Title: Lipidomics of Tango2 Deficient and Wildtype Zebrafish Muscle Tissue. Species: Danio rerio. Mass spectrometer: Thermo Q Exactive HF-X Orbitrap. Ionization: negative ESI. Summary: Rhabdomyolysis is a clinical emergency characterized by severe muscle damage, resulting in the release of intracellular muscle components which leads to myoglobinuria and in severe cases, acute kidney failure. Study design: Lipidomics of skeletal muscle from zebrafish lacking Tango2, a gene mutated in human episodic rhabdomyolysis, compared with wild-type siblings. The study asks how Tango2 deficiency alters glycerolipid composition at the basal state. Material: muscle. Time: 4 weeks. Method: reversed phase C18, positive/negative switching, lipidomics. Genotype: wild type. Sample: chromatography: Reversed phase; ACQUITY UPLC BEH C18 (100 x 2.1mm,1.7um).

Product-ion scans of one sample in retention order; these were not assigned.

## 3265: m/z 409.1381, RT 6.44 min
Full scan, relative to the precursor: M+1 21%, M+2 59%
mz | rel_int
409.138 | 100
126.880 | 49
125.873 | 18
218.928 | 6
156.894 | 3
283.266 | 2
157.862 | 2
388.988 | 2

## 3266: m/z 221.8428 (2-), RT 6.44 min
mz | rel_int
221.842 | 100
162.839 | 22
176.837 | 3
203.832 | 2
204.884 | 1
186.873 | 1

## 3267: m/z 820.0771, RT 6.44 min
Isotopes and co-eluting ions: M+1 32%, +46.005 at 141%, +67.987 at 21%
mz | rel_int
820.082 | 100
215.875 | 80
215.902 | 69
403.919 | 15
680.067 | 13
172.006 | 13
176.832 | 13
203.835 | 12

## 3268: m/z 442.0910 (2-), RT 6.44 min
mz | rel_int
160.842 | 100
442.092 | 31
215.871 | 10
127.869 | 5
407.122 | 4

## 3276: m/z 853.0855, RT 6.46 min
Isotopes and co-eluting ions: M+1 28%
mz | rel_int
215.054 | 100
853.086 | 50
60.930 | 16
301.710 | 13
213.014 | 13
60.933 | 12
281.250 | 9
461.894 | 8
218.808 | 6
71.034 | 6

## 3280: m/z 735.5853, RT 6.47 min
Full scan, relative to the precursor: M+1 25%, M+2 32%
mz | rel_int
277.218 | 100
278.221 | 70
60.927 | 67
60.923 | 67
227.107 | 57
301.706 | 47
701.867 | 47
602.859 | 36
531.078 | 32
508.449 | 31
502.532 | 29

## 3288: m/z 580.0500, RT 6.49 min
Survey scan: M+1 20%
mz | rel_int
580.050 | 100
367.036 | 8
491.043 | 2
560.044 | 2
559.036 | 2
60.930 | 1
60.926 | 1
301.706 | 1
577.550 | 1
517.910 | 1
215.964 | 1
153.927 | 1
471.022 | 1

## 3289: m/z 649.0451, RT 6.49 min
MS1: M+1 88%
mz | rel_int
649.046 | 100
435.024 | 18
218.133 | 5
218.106 | 4
629.040 | 3
387.025 | 3
213.015 | 3
580.054 | 2
367.018 | 2
347.012 | 2
321.210 | 1
61.914 | 1

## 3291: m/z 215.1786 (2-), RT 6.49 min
mz | rel_int
125.872 | 100
157.863 | 31
194.987 | 22
182.859 | 19
166.992 | 10
219.104 | 10
126.880 | 6
195.006 | 6
128.995 | 6

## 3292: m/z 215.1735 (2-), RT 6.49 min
mz | rel_int
125.872 | 100
157.863 | 29
194.988 | 18
182.860 | 13
166.992 | 10
126.880 | 7
122.893 | 6
219.105 | 5
128.995 | 5

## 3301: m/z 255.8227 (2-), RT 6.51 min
mz | rel_int
219.845 | 100

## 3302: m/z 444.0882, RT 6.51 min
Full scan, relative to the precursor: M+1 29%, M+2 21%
mz | rel_int
162.839 | 100
444.089 | 37
160.842 | 30
215.855 | 9

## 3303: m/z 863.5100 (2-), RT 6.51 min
mz | rel_int
215.554 | 100
213.014 | 22
60.798 | 18
274.959 | 10
60.802 | 10
68.651 | 9
61.394 | 8
146.477 | 7

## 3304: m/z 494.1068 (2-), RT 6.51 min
mz | rel_int
222.850 | 100
458.130 | 84
215.557 | 56
220.853 | 52
215.531 | 36
456.134 | 36
494.108 | 27
204.839 | 25
160.841 | 20
60.798 | 19
184.876 | 17
202.887 | 16
223.840 | 14
204.884 | 9

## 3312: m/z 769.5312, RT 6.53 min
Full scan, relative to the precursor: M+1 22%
mz | rel_int
255.234 | 100
769.530 | 50
301.705 | 20
701.503 | 16
60.929 | 16
60.926 | 15
513.287 | 10
278.159 | 9
540.958 | 9
271.066 | 8
470.288 | 8
55.082 | 7

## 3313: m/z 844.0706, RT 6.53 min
mz | rel_int
301.701 | 100
626.097 | 82
64.891 | 72
789.707 | 68
309.214 | 66
89.938 | 65
60.020 | 62
336.021 | 62
88.920 | 56

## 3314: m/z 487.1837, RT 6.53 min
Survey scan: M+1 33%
mz | rel_int
259.107 | 100
73.040 | 67
487.185 | 58
301.710 | 10
173.058 | 9
85.040 | 8
426.980 | 7
301.119 | 6
76.942 | 6
336.324 | 6

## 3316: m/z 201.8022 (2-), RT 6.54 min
mz | rel_int
164.836 | 100
201.802 | 82
166.833 | 29
159.893 | 12
141.867 | 6
219.846 | 6

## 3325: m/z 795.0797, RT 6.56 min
mz | rel_int
281.249 | 100
795.081 | 10
513.289 | 9
60.925 | 5

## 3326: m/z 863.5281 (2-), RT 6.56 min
mz | rel_int
215.765 | 100
435.019 | 34
883.634 | 11
629.036 | 11
506.661 | 11
649.046 | 10
1388.611 | 10
213.013 | 10
580.052 | 10
147.527 | 10
385.730 | 9

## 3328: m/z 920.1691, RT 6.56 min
mz | rel_int
301.709 | 100
152.995 | 98
702.105 | 73
574.509 | 51
66.939 | 50

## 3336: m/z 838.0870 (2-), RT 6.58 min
mz | rel_int
215.978 | 100
838.078 | 26
60.747 | 20
60.744 | 14
135.689 | 11
241.506 | 10
413.508 | 10
169.942 | 10
192.425 | 9
67.178 | 9
76.207 | 9
87.499 | 9
82.582 | 8

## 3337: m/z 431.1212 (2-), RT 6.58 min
mz | rel_int
160.842 | 100
231.076 | 91
199.038 | 69
162.839 | 51
173.058 | 42
215.971 | 31
411.004 | 25
390.996 | 21
215.936 | 15
161.843 | 11
301.649 | 9
231.010 | 8
60.928 | 8
60.744 | 7

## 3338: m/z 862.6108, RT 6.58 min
mz | rel_int
215.246 | 100
215.220 | 66
213.015 | 40
346.171 | 13
571.618 | 13
757.882 | 12
479.151 | 11

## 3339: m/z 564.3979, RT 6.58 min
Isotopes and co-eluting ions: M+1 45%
mz | rel_int
564.395 | 100
105.852 | 56
538.987 | 55
169.159 | 51
193.799 | 50
77.879 | 46

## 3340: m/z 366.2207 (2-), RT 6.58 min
mz | rel_int
366.220 | 100
351.197 | 12
216.548 | 8
347.012 | 2
60.690 | 2
327.000 | 2
64.035 | 1
126.031 | 1
54.666 | 1
282.117 | 1
182.707 | 1
57.595 | 1
138.006 | 1
175.708 | 1

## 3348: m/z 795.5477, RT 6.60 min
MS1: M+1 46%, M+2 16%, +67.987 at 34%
mz | rel_int
281.249 | 100
795.549 | 46
513.291 | 8
60.926 | 6
301.704 | 6
60.929 | 4

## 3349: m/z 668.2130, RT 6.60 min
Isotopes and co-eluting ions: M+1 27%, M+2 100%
mz | rel_int
160.842 | 100
668.210 | 20
301.704 | 13
381.110 | 7
103.971 | 6
599.027 | 5
417.091 | 5
123.956 | 5
317.322 | 5
162.154 | 5

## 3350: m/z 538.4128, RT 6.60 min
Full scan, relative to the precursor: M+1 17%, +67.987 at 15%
mz | rel_int
99.008 | 100
219.014 | 15
55.018 | 7
485.962 | 4

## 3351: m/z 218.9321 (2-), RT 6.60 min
mz | rel_int
160.842 | 100
201.834 | 31
174.990 | 27
199.001 | 19
198.981 | 18
178.992 | 17
175.037 | 13
170.987 | 12
129.866 | 12
201.879 | 12
190.993 | 9
184.876 | 9
154.992 | 8
132.990 | 7
